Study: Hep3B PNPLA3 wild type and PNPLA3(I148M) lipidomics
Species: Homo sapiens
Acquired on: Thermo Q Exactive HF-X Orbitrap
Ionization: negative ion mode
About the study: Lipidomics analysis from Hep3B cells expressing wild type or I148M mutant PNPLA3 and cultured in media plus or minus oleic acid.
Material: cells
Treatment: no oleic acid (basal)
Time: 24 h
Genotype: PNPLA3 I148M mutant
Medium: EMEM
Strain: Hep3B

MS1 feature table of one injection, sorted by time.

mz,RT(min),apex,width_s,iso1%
1100.707,14.71,4.4e4,8,75
1033.608,14.71,4.2e4,13,-
1390.316,14.71,4.1e4,6,-
1168.757,14.72,1.6e5,6,71
1135.719,14.72,5.6e4,11,72
842.592,14.74,2.7e5,18,63
680.545,14.74,8.6e4,8,39
750.529,14.74,5.5e4,60,-
1032.721,14.75,3.4e5,11,68
882.624,14.75,2.6e5,22,56
1249.815,14.75,2.1e5,8,95
692.545,14.77,2.6e5,10,44
624.557,14.77,2.5e5,9,40
612.557,14.77,1.2e5,6,33
715.613,14.77,5.6e4,32,43
212.964,14.77,4.0e4,78,-
884.638,14.79,2.0e5,29,-
876.625,14.79,1.8e5,7,47
1305.840,14.79,9.1e4,6,74
986.716,14.79,5.3e4,8,78
959.603,14.79,4.0e4,22,-
1309.834,14.80,7.7e4,14,-
682.599,14.83,4.1e4,7,62
871.576,14.85,8.6e4,6,-
1002.710,14.85,7.3e4,8,66
1219.804,14.85,6.7e4,7,69
750.587,14.85,4.4e4,9,-
222.878,14.86,1.1e5,22,-
314.112,14.86,4.4e4,20,-
724.571,14.86,3.9e4,5,-
676.589,14.88,2.6e5,7,47
744.581,14.88,2.0e5,5,-
221.878,14.88,5.6e4,24,-
866.590,14.89,2.0e5,12,63
1314.752,14.89,1.1e5,6,54
220.877,14.89,8.2e4,20,-
407.169,14.89,7.6e4,32,-
1170.752,14.89,5.1e4,6,-
876.688,14.89,4.8e4,9,-
218.878,14.89,3.9e4,25,-
1132.770,14.91,1.4e5,7,78
820.611,14.91,1.4e5,22,-
657.475,14.91,6.6e4,32,-
219.878,14.91,6.5e4,24,-
1038.678,14.92,9.3e4,8,51
892.606,14.94,9.2e4,10,50
752.561,14.94,4.1e4,5,-
275.076,14.94,4.0e4,24,-
373.050,14.94,3.7e4,17,-
838.558,14.95,1.3e5,15,56
774.587,14.95,9.1e4,6,48
821.613,14.95,8.1e4,16,-
224.880,14.95,4.6e4,33,-
872.684,14.97,2.0e5,6,64
875.686,14.97,6.6e4,14,-
782.571,14.97,5.4e4,9,58
706.600,14.97,4.7e4,6,-
825.636,14.97,4.1e4,11,-
685.506,14.97,3.7e4,26,-
805.643,14.98,1.9e5,17,44
1161.735,14.98,1.2e5,12,66
866.632,14.98,6.3e4,19,-
906.546,14.98,6.1e4,11,52
1006.705,14.98,5.3e4,15,61
1550.891,15.00,3.9e4,4,76
1449.846,15.03,8.1e4,7,73
870.564,15.03,8.0e4,6,37
783.637,15.05,7.7e4,18,53
725.502,15.05,5.3e4,11,52
718.562,15.05,5.0e4,5,-
556.501,15.05,4.0e4,17,-
650.574,15.06,1.2e5,7,54
250.964,15.06,1.1e5,14,-
271.228,15.06,5.1e4,12,-
204.970,15.06,4.9e4,12,-
285.207,15.06,4.4e4,15,-
795.618,15.06,4.2e4,4,-
1194.774,15.08,3.0e5,6,63
397.369,15.08,7.7e4,12,-
249.031,15.08,7.1e4,12,-
727.631,15.08,5.9e4,5,-
524.513,15.08,5.3e4,14,-
979.635,15.08,5.2e4,19,84
1262.761,15.08,5.0e4,5,47
300.975,15.08,4.9e4,12,-
500.439,15.08,4.8e4,12,-
1193.789,15.08,4.5e4,8,-
1271.767,15.08,4.2e4,6,103
680.620,15.08,4.0e4,6,-
1148.776,15.08,3.8e4,6,-
630.496,15.08,3.6e4,5,-
657.512,15.09,1.6e5,7,46
1347.812,15.09,1.4e5,6,57
446.906,15.09,1.2e5,11,-
514.893,15.09,8.9e4,10,-
912.652,15.09,8.4e4,21,-
283.264,15.09,5.8e4,7,-
255.233,15.09,4.8e4,10,-
229.144,15.09,4.8e4,26,-
404.929,15.09,4.6e4,8,-
713.538,15.09,4.5e4,5,-
243.160,15.09,4.3e4,16,-
1415.800,15.09,4.1e4,6,76
650.869,15.09,4.0e4,7,-
400.909,15.09,3.9e4,17,-
465.431,15.09,3.7e4,10,-
867.634,15.09,3.7e4,25,-
232.986,15.10,2.7e5,13,-
453.431,15.10,2.6e5,12,37
481.332,15.10,2.0e5,11,33
1106.756,15.10,1.8e5,6,59
784.587,15.10,1.7e5,10,47
452.923,15.10,1.4e5,12,-
425.400,15.10,1.2e5,11,30
236.105,15.10,1.1e5,11,-
537.525,15.10,1.0e5,14,33
221.154,15.10,9.7e4,11,-
362.941,15.10,6.9e4,10,-
656.513,15.10,6.4e4,8,-
702.587,15.10,6.2e4,24,-
440.419,15.10,6.2e4,13,-
288.936,15.10,6.1e4,97,-
485.420,15.10,5.1e4,14,-
299.259,15.10,5.0e4,10,-
773.642,15.10,4.5e4,13,-
250.109,15.10,3.9e4,16,-
479.447,15.10,3.8e4,6,-
682.600,15.10,3.7e4,5,-
481.463,15.12,3.5e5,11,36
665.537,15.12,2.8e5,5,49
520.910,15.12,1.7e5,12,-
378.918,15.12,1.6e5,14,-
683.528,15.12,1.6e5,9,37
527.467,15.12,1.6e5,12,40
395.389,15.12,1.6e5,5,28
499.435,15.12,1.3e5,12,-
1288.736,15.12,1.1e5,6,71
1142.734,15.12,9.7e4,6,67
277.145,15.12,7.8e4,9,-
551.541,15.12,7.4e4,10,36
583.531,15.12,6.4e4,14,39
582.880,15.12,5.9e4,15,-
214.401,15.12,5.6e4,17,-
629.492,15.12,5.6e4,6,-
211.097,15.12,5.5e4,16,-
210.884,15.12,5.2e4,10,-
588.898,15.12,4.9e4,12,-
513.451,15.12,4.8e4,10,-
274.977,15.12,4.7e4,14,-
409.311,15.12,4.6e4,11,-
315.254,15.12,4.6e4,12,-
1356.723,15.12,4.4e4,6,84
527.338,15.12,4.3e4,8,-
283.192,15.12,4.2e4,13,-
309.171,15.12,4.1e4,12,-
541.483,15.12,3.6e4,12,-
368.962,15.14,1.1e5,14,-
555.498,15.14,1.1e5,13,-
297.243,15.14,5.6e4,13,-
744.597,15.14,5.3e4,7,-
493.463,15.14,4.5e4,14,-
579.572,15.14,4.3e4,10,-
624.869,15.14,4.0e4,9,-
685.589,15.14,3.7e4,13,-
383.353,15.14,3.6e4,20,-
682.531,15.15,4.7e4,8,-
311.223,15.15,4.3e4,17,-
732.554,15.15,4.0e4,9,-
751.515,15.17,5.7e4,6,48
709.544,15.17,5.5e4,8,48
385.939,15.17,4.4e4,15,-
906.635,15.18,1.5e5,7,64
846.669,15.18,1.2e5,10,55
689.537,15.18,7.5e4,5,38
754.576,15.18,6.3e4,13,43
248.886,15.18,4.5e4,27,-
1016.726,15.21,2.7e5,7,62
814.643,15.21,2.6e5,9,51
702.546,15.21,6.9e4,8,-
970.721,15.21,4.3e4,6,-
864.575,15.23,5.4e4,8,73
801.532,15.23,4.8e4,5,-
1084.712,15.23,4.0e4,6,66
758.571,15.24,3.3e5,17,49
596.562,15.24,1.0e5,5,38
1208.789,15.24,6.4e4,7,62
1068.687,15.26,2.2e5,7,63
700.610,15.26,6.7e4,6,46
664.550,15.26,6.5e4,6,-
890.588,15.26,6.5e4,7,56
824.663,15.27,2.2e5,7,58
1187.751,15.27,1.2e5,11,67
768.597,15.27,9.9e4,6,43
861.640,15.27,5.7e4,6,50
839.618,15.27,4.5e4,33,62
887.656,15.27,4.1e4,6,-
286.027,15.27,3.7e4,42,-
1032.721,15.29,3.1e5,7,56
938.655,15.29,2.4e5,6,54
677.545,15.29,1.7e5,76,41
